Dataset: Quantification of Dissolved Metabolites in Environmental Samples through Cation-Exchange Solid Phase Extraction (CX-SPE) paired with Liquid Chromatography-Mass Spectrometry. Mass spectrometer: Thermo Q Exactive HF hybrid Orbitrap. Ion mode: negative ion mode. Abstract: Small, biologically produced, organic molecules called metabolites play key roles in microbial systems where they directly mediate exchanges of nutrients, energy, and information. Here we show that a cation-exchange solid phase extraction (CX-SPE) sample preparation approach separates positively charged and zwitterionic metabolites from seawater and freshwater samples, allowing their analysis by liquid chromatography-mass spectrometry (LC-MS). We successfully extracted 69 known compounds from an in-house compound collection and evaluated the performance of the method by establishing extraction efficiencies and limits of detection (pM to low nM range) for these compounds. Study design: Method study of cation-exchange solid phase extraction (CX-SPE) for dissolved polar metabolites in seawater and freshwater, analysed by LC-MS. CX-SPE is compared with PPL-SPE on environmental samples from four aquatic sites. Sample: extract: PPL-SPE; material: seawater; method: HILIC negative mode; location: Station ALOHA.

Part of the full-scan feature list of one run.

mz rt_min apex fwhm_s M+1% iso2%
61.987 0.08 3.0e7 4 - -
116.928 0.08 1.7e7 3 - -
107.035 0.08 1.3e7 3 - -
109.040 0.08 1.2e7 4 - -
83.024 0.08 1.2e7 3 - -
65.013 0.08 9.4e6 3 - -
68.013 0.08 5.8e6 3 - -
145.051 0.08 5.7e6 3 - -
95.024 0.08 3.1e6 3 - -
82.029 0.08 2.8e6 3 - -
108.019 0.08 2.7e6 3 - -
110.035 0.08 2.6e6 4 - -
82.040 0.08 2.5e6 14 - -
86.024 0.08 2.1e6 4 - -
125.035 0.08 2.0e6 3 - -
117.928 0.08 1.8e6 3 - -
97.040 0.08 1.7e6 3 - -
113.035 0.08 1.0e6 4 - -
99.925 0.08 9.9e5 3 - -
114.019 0.08 7.4e5 4 - -
112.039 0.08 5.5e5 3 - -
76.003 0.08 5.5e5 3 - -
85.040 0.08 4.7e5 6 - -
115.014 0.08 4.5e5 4 - -
115.003 0.08 2.9e5 9 - -
131.035 0.10 7.3e6 3 - -
122.035 0.10 6.5e6 3 - -
96.959 0.10 3.9e6 5 - -
157.051 0.10 3.6e6 3 - -
65.997 0.10 3.5e6 3 - -
133.051 0.10 3.2e6 4 - -
135.944 0.10 3.1e6 3 - -
171.067 0.10 2.6e6 4 - -
73.016 0.10 2.2e6 4 - -
124.051 0.10 2.2e6 4 - -
159.067 0.10 2.2e6 3 - -
98.024 0.10 2.1e6 3 - -
74.024 0.10 2.1e6 4 - -
69.008 0.10 1.8e6 3 - -
111.019 0.10 1.8e6 3 - -
99.019 0.10 1.7e6 3 - -
152.046 0.10 1.6e6 4 - -
96.008 0.10 1.3e6 3 - -
137.940 0.10 1.3e6 4 - -
94.029 0.10 1.1e6 3 - -
110.024 0.10 1.1e6 4 - -
173.083 0.10 1.0e6 3 - -
151.051 0.10 1.0e6 5 - -
124.014 0.10 9.9e5 3 - -
75.008 0.10 9.9e5 5 - -
143.036 0.10 9.5e5 3 - -
155.036 0.10 9.3e5 3 - -
141.020 0.10 9.0e5 3 - -
72.992 0.10 7.7e5 4 - -
169.051 0.10 6.8e5 4 - -
182.047 0.10 6.6e5 5 - -
164.082 0.10 6.4e5 3 - -
185.083 0.10 6.4e5 3 - -
154.062 0.10 6.3e5 3 - -
126.030 0.10 6.1e5 5 - -
165.041 0.10 6.0e5 3 - -
109.941 0.10 5.7e5 3 - -
229.073 0.10 5.6e5 3 - -
121.027 0.10 5.1e5 4 - -
100.003 0.10 5.0e5 4 - -
147.019 0.10 4.9e5 3 - -
256.085 0.10 4.9e5 4 - -
84.008 0.10 4.9e5 3 - -
119.035 0.10 4.8e5 5 - -
112.003 0.10 4.3e5 4 - -
126.019 0.10 4.3e5 5 - -
215.069 0.10 4.2e5 5 - -
100.039 0.10 4.1e5 12 - -
93.020 0.10 4.0e5 4 - -
127.014 0.10 3.9e5 6 - -
108.045 0.10 3.8e5 4 - -
197.083 0.10 3.7e5 6 - -
72.008 0.10 3.5e5 13 - -
87.008 0.10 3.4e5 5 - -
119.048 0.10 3.4e5 3 - -
124.039 0.10 3.3e5 3 - -
118.029 0.10 3.1e5 4 - -
112.998 0.10 3.1e5 5 - -
181.052 0.10 3.0e5 6 - -
129.030 0.10 2.8e5 3 - -
99.055 0.10 2.8e5 6 - -
85.999 0.12 2.8e6 5 - -
88.039 0.12 2.8e6 3 - -
82.953 0.12 1.9e6 4 - -
85.028 0.12 8.1e5 4 - -
88.003 0.12 8.0e5 5 - -
88.987 0.12 7.8e5 4 - -
95.979 0.12 7.2e5 95 - -
84.950 0.12 6.4e5 4 - -
94.992 0.12 4.5e5 4 - -
112.014 0.12 4.4e5 5 - -
87.019 0.12 4.2e5 5 - -
212.075 0.18 1.0e8 25 11 4
80.964 0.18 1.7e6 27 - -
61.987 0.31 2.7e6 10 - -
91.029 0.36 1.8e6 13 - -
81.045 0.38 6.8e5 28 - -
136.051 0.38 6.5e5 15 - -
61.987 0.46 2.5e6 12 - -
61.001 0.50 3.2e5 7 - -
122.035 0.54 3.2e5 13 - -
96.976 0.57 3.3e5 11 - -
96.976 0.76 3.4e5 11 - -
122.035 0.81 4.0e5 20 - -
90.009 0.81 3.1e5 17 - -
61.987 0.86 2.2e6 5 - -
91.029 0.89 1.5e6 22 - -
92.024 0.89 9.5e5 20 6 -
66.009 0.89 5.1e5 7 - -
108.056 0.89 2.8e5 16 - -
96.976 0.92 3.5e5 8 - -
61.987 0.98 2.3e6 8 - -
96.976 1.08 3.6e5 9 - -
96.976 1.17 3.7e5 5 - -
61.987 1.30 2.6e6 19 - -
135.944 1.30 5.1e5 33 - -
114.935 1.30 3.7e5 83 - -
139.006 1.30 3.7e5 181 - -
377.143 1.30 3.0e5 111 16 -
210.060 1.30 2.7e5 23 - -
136.051 1.41 5.3e5 26 - -
199.170 1.44 4.3e5 126 15 -
171.139 1.49 5.0e5 12 10 -
92.024 1.50 9.1e5 6 - -
131.035 1.50 5.2e5 12 - -
114.935 1.52 3.5e5 8 - -
157.123 1.54 1.6e6 7 9 -
302.789 1.55 3.0e5 8 - -
346.739 1.58 3.5e5 8 - -
306.880 1.60 2.3e6 7 11 48
304.883 1.60 1.2e6 6 10 -
80.916 1.60 8.7e5 28 - -
78.918 1.60 6.4e5 28 - -
135.944 1.60 5.0e5 27 - -
348.737 1.60 3.9e5 8 - -
143.107 1.62 1.4e6 7 8 -
278.989 1.62 5.5e5 6 - -
226.971 1.63 1.6e6 6 10 97
276.937 1.65 4.1e5 6 - -
165.040 1.68 3.5e5 8 - -
185.118 1.70 4.1e5 8 - -
278.849 1.74 7.3e5 7 9 45
129.091 1.74 4.7e5 6 - -
276.851 1.74 3.8e5 6 - -
114.935 1.76 3.5e5 10 - -
145.086 1.78 3.1e5 5 - -
149.060 1.84 6.3e5 6 - -
185.027 1.84 6.1e5 8 9 -
207.012 1.84 4.9e5 7 11 -
171.102 1.85 8.5e5 13 10 -
179.071 1.85 5.4e5 6 - -
114.935 1.87 3.5e5 8 - -
224.878 1.93 3.2e5 7 - -
198.940 1.95 1.4e6 5 - -
200.938 1.95 1.3e6 5 9 -
183.102 1.95 6.2e5 6 - -
268.828 1.95 3.2e5 8 - -
199.007 1.96 2.5e6 5 8 4
115.075 1.96 2.4e6 6 7 -
199.097 1.96 3.8e5 14 - -
148.070 1.98 3.8e5 8 - -
149.076 1.99 4.2e5 8 - -
180.033 2.01 5.3e5 6 - -
138.019 2.04 7.5e5 6 - -
451.330 2.06 1.1e6 16 29 -
487.307 2.06 8.5e5 17 25 30
171.012 2.06 5.1e5 6 - -
514.325 2.06 4.6e5 17 30 -
135.944 2.06 4.6e5 115 - -
174.902 2.06 3.7e5 6 - -
157.086 2.10 6.4e5 6 10 -
91.029 2.12 8.4e5 5 - -
173.118 2.12 3.3e5 7 - -
152.035 2.12 3.2e5 6 - -
187.061 2.13 2.8e5 21 - -
114.935 2.16 3.8e5 20 - -
169.086 2.18 5.4e5 6 - -
339.167 2.19 4.5e5 6 - -
274.871 2.19 2.8e5 6 - -
225.161 2.21 8.3e6 6 12 -
91.021 2.21 2.5e6 5 - -
185.082 2.21 6.0e5 6 - -
74.990 2.21 3.2e5 4 - -
126.904 2.23 6.8e6 37 - -
137.076 2.23 1.6e6 4 - -
101.060 2.23 1.2e6 4 - -
171.066 2.23 7.6e5 6 - -
136.070 2.23 6.4e5 4 - -
269.104 2.23 4.6e5 7 - -
311.115 2.23 4.3e5 6 - -
337.130 2.23 4.2e5 7 - -
351.146 2.23 3.7e5 7 16 -
199.061 2.23 3.6e5 6 - -
323.114 2.23 3.5e5 8 - -
297.099 2.23 3.5e5 6 - -
